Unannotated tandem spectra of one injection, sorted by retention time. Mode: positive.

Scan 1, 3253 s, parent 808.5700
• 790.6393 — 5
• 749.5363 — 13
• 667.6222 — 56
• 646.6314 — 40
• 630.6417 — 10
• 628.6360 — 100
• 616.6451 — 7
• 422.3170 — 4
• 421.3187 — 10
• 420.3123 — 7
• 388.2740 — 4
• 262.2094 — 3
• 184.0240 — 22

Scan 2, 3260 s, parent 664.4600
• 609.0736 — 4
• 608.4370 — 100
• 607.4977 — 12
• 552.3958 — 15
• 551.3956 — 4

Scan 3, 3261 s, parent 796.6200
• 753.5673 — 4
• 737.6130 — 79
• 736.6461 — 7
• 655.6291 — 57
• 616.7457 — 4
• 613.6090 — 4
• 185.0349 — 5
• 184.0408 — 100

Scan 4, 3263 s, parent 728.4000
• 711.4014 — 76
• 710.6039 — 30
• 669.6036 — 12
• 392.2972 — 61
• 390.2911 — 100
• 365.2841 — 6
• 364.2726 — 10
• 353.3690 — 23
• 352.3377 — 83
• 351.4075 — 26
• 343.0349 — 5
• 342.0219 — 18
• 340.0788 — 6
• 339.3315 — 19
• 337.2918 — 19
• 336.3589 — 5
• 334.3552 — 21
• 333.3588 — 7

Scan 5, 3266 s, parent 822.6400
• 804.8382 — 3
• 780.6523 — 6
• 779.5992 — 34
• 764.6099 — 5
• 763.6128 — 53
• 762.6928 — 4
• 682.6263 — 5
• 681.6371 — 87
• 642.7439 — 8
• 637.6437 — 6
• 551.5743 — 6
• 549.5949 — 5
• 523.5346 — 5
• 185.0412 — 4
• 184.0230 — 100

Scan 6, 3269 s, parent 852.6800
• 835.5128 — 5
• 834.4256 — 3
• 793.7045 — 3
• 711.6586 — 100
• 710.6964 — 13
• 709.6705 — 6
• 653.5929 — 15
• 579.5599 — 3
• 184.9797 — 5
• 184.0010 — 67

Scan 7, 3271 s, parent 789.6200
• 771.7372 — 10
• 604.6472 — 8
• 186.0094 — 5
• 184.9946 — 19
• 184.0146 — 100

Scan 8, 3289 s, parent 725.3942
• 708.3757 — 53
• 351.3626 — 100
• 339.9858 — 20
• 333.3436 — 26

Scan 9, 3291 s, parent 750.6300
• 732.5632 — 28
• 707.4988 — 4
• 626.6046 — 24
• 609.5490 — 12
• 392.2703 — 32
• 390.2462 — 61
• 387.2628 — 40
• 371.9855 — 4
• 371.0095 — 12
• 365.2145 — 6
• 364.2367 — 88
• 361.2468 — 15
• 359.2239 — 8
• 186.0061 — 10
• 184.9967 — 29
• 184.0033 — 100

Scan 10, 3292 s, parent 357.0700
• 341.0602 — 9
• 339.2458 — 3
• 287.0189 — 12
• 286.0818 — 5
• 284.9609 — 4
• 271.0093 — 3
• 268.9756 — 100
• 267.9745 — 40
• 266.9644 — 32
• 135.0890 — 3

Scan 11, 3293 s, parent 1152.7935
• 1135.6653 — 3
• 1134.8031 — 100
• 972.8316 — 12
• 810.7701 — 4
• 666.7271 — 3
• 648.6614 — 32
• 630.7148 — 4

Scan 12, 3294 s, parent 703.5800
• 685.6075 — 25
• 365.2661 — 39
• 364.2561 — 43
• 340.2737 — 12
• 339.2776 — 9
• 184.0644 — 100

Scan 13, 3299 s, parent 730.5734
• 712.5833 — 15
• 392.2668 — 100
• 367.2815 — 4
• 364.2174 — 11
• 339.2407 — 24

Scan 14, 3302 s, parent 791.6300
• 650.5536 — 8
• 607.2919 — 4
• 606.5808 — 100
• 605.6199 — 10
• 184.9899 — 12
• 184.0126 — 69

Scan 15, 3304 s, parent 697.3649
• 688.2644 — 3
• 680.4118 — 63
• 679.6446 — 76
• 678.6946 — 8
• 641.5079 — 65
• 623.4257 — 9
• 599.5333 — 12
• 585.5347 — 4
• 577.5998 — 4
• 573.5044 — 13
• 567.4321 — 6
• 529.3383 — 7
• 473.3500 — 4
• 340.0335 — 28
• 323.2685 — 100
• 311.3434 — 10
• 309.2554 — 4
• 305.3011 — 16

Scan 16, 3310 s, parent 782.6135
• 764.6649 — 24
• 723.5444 — 51
• 641.6476 — 29
• 620.6320 — 3
• 602.6373 — 7
• 599.5597 — 9
• 421.3760 — 4
• 420.3367 — 88
• 393.3450 — 4
• 392.3154 — 100
• 391.3459 — 37
• 363.3129 — 21
• 184.0243 — 22

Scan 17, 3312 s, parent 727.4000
• 710.4307 — 92
• 709.7092 — 44
• 708.8382 — 5
• 684.6284 — 3
• 671.5898 — 7
• 668.6371 — 33
• 667.5826 — 3
• 586.6182 — 14
• 366.3294 — 6
• 365.2930 — 31
• 364.2744 — 47
• 363.2646 — 10
• 353.3630 — 55
• 352.3682 — 47
• 351.3505 — 100
• 341.9962 — 15
• 341.0348 — 11
• 340.0835 — 11
• 338.3112 — 4
• 335.3248 — 15
• 334.3302 — 16
• 333.3225 — 30

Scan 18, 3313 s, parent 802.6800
• 759.5749 — 4
• 661.6394 — 18
• 641.3725 — 4
• 640.6599 — 100
• 603.5862 — 3
• 184.0169 — 14

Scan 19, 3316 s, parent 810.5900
• 792.7023 — 12
• 791.7339 — 4
• 751.6016 — 100
• 750.6300 — 45
• 669.6660 — 15
• 648.6755 — 11
• 647.6837 — 4
• 630.6532 — 25
• 629.6472 — 9
• 627.5921 — 13
• 626.6023 — 4
• 625.5686 — 14
• 419.3255 — 7
• 418.3428 — 10
• 417.3220 — 6
• 394.3003 — 9
• 393.2873 — 21
• 392.2733 — 16
• 184.8989 — 5
• 184.0101 — 100

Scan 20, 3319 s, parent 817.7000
• 799.7684 — 11
• 632.6110 — 4
• 186.0061 — 5
• 185.0147 — 22
• 184.0007 — 100

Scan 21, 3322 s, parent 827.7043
• 827.7045 — 3
• 809.7363 — 17
• 686.6446 — 41
• 685.6557 — 7
• 684.6742 — 4
• 628.5891 — 16
• 184.9929 — 5
• 184.0192 — 100

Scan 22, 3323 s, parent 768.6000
• 709.5521 — 11
• 628.2012 — 5
• 627.5466 — 100
• 184.0015 — 20

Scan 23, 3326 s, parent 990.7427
• 973.8333 — 35
• 972.6142 — 100
• 930.6698 — 31
• 910.3647 — 20
• 903.7037 — 27
• 854.7261 — 38
• 838.9388 — 15
• 832.7264 — 14
• 823.6061 — 16
• 810.5451 — 17
• 809.5154 — 14
• 807.7505 — 14
• 772.7283 — 23
• 769.7293 — 17
• 719.8809 — 15
• 668.8704 — 20
• 666.7198 — 15
• 664.6420 — 15
• 648.7277 — 29
• 630.9205 — 24
• 606.1328 — 19
• 339.2204 — 14

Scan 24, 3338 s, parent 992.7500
• 975.9127 — 48
• 974.7416 — 19
• 969.8710 — 24
• 949.6037 — 16
• 924.7054 — 26
• 916.7691 — 16
• 910.5319 — 46
• 907.9131 — 23
• 906.0862 — 15
• 873.4824 — 15
• 856.6304 — 100
• 851.0027 — 21
• 812.7897 — 31
• 782.7332 — 14
• 774.8619 — 20
• 691.6248 — 15
• 668.7779 — 23
• 650.6869 — 16
• 635.6669 — 22
• 608.5045 — 16
• 607.5699 — 16
• 384.2961 — 17

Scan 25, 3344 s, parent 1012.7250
• 1012.7246 — 100
• 850.6832 — 14
• 792.1103 — 6
• 739.5450 — 5
• 551.6938 — 5
• 433.6776 — 5
• 208.8433 — 6
• 134.9303 — 6

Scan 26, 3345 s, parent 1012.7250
• 851.7524 — 52
• 850.7584 — 100

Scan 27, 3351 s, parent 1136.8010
• 1119.7633 — 8
• 1118.9075 — 100
• 974.8267 — 11
• 956.8392 — 4
• 812.7327 — 4
• 794.7026 — 7
• 650.7035 — 6
• 632.6921 — 57

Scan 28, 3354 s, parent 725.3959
• 708.3943 — 42
• 707.7024 — 33
• 706.6603 — 4
• 682.6074 — 5
• 681.5235 — 7
• 669.5533 — 13
• 666.5247 — 15
• 627.5605 — 3
• 601.5207 — 4
• 365.2470 — 48
• 364.2425 — 64
• 362.2484 — 18
• 361.2548 — 17
• 351.3184 — 100
• 339.9765 — 19
• 333.3317 — 26

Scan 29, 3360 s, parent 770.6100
• 753.6172 — 3
• 752.6385 — 6
• 727.4634 — 7
• 711.5613 — 45
• 630.3773 — 4
• 629.5618 — 100
• 628.5958 — 7
• 627.5341 — 6
• 504.3233 — 3
• 434.3582 — 5
• 392.2644 — 16
• 379.2762 — 5
• 378.2375 — 6
• 185.0037 — 3
• 184.0191 — 97

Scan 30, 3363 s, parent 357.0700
• 341.0789 — 10
• 340.1480 — 3
• 339.1881 — 8
• 286.9987 — 11
• 286.0525 — 3
• 270.9362 — 4
• 269.9445 — 4
• 268.9941 — 100
• 267.9883 — 23
• 266.9844 — 26
• 135.0020 — 4

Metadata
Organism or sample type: Homo sapiens
Instrument: LTQ Orbitrap Velos
Preparation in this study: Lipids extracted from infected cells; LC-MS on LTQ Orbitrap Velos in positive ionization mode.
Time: 12 h post-infection
Strain: 2B4
Dose: MOI 5
Treatment: icSARS-CoV delta ORF6 mutant infection
Material: cells
Method: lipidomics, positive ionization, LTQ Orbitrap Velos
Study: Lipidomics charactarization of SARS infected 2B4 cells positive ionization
